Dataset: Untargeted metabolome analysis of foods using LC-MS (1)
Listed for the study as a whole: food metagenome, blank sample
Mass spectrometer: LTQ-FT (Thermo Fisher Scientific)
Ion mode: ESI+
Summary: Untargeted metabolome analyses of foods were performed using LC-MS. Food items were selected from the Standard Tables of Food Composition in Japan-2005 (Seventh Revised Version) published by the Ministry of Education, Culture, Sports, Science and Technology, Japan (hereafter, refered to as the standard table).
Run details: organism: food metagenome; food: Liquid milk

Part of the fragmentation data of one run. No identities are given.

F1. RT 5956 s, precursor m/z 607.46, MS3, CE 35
intense (40-100%): 551.3725. moderate (10-40%): 495.3033. faint (0-10%): 368.5879, 155.3140.

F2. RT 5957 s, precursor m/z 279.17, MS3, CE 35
intense (40-100%): 221.2198, 203.3229, 179.0820, 153.1359, 137.1030. moderate (10-40%): 261.1595, 196.7488, 183.1466, 169.3151, 148.8561, 147.1064.

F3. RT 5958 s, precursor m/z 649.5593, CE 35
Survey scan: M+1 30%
intense (40-100%): 575.5893. moderate (10-40%): 631.7689, 613.3232, 594.9699, 547.5571, 369.2211, 311.1574. faint (0-10%): 619.3722, 593.8099, 593.1876, 440.2714, 295.1057, 245.1767, 188.9459.

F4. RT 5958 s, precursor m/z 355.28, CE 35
intense (40-100%): 337.3371, 263.0972. moderate (10-40%): 281.3162, 266.9819, 245.2221. faint (0-10%): 314.8380, 313.8761, 310.2367, 283.3528, 265.0876, 261.1936, 255.1885, 243.1687, 223.1303, 162.8855, 132.9637, 121.0507.

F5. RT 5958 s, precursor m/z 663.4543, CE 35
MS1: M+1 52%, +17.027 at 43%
intense (40-100%): 607.4214, 551.4180. moderate (10-40%): 327.3416. faint (0-10%): 495.2878.

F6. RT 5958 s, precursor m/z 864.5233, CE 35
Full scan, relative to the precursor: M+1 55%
intense (40-100%): 847.3631, 743.2393. moderate (10-40%): 639.2341, 373.2198. faint (0-10%): 703.3654, 595.1143, 521.1390, 477.0960, 357.3220, 353.2108, 329.1345.

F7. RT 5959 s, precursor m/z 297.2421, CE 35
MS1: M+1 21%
intense (40-100%): 279.2605. faint (0-10%): 253.1092, 211.1754, 199.1700, 197.2523, 169.1356, 165.1299, 139.0214.

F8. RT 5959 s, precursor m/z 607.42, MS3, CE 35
intense (40-100%): 551.4058, 495.4968. faint (0-10%): 471.4946.

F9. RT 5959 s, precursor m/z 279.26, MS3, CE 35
intense (40-100%): 261.3695, 243.4614. moderate (10-40%): 221.2828, 177.3658, 165.2146, 148.8635, 135.1076, 121.2166. faint (0-10%): 173.1170.

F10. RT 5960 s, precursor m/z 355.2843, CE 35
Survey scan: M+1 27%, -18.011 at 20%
intense (40-100%): 337.3445, 263.2423. moderate (10-40%): 314.1874, 281.1729, 245.2880. faint (0-10%): 313.3839, 295.2840, 267.0128, 247.2528.

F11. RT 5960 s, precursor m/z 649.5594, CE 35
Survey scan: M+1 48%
intense (40-100%): 575.5932, 369.2700. moderate (10-40%): 528.5322, 493.1387, 441.2544, 311.3212. faint (0-10%): 568.8533, 255.1214.

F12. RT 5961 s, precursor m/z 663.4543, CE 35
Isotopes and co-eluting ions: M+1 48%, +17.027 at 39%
intense (40-100%): 607.3080, 551.3082. moderate (10-40%): 327.2728. faint (0-10%): 495.0859, 355.0983, 291.3131.
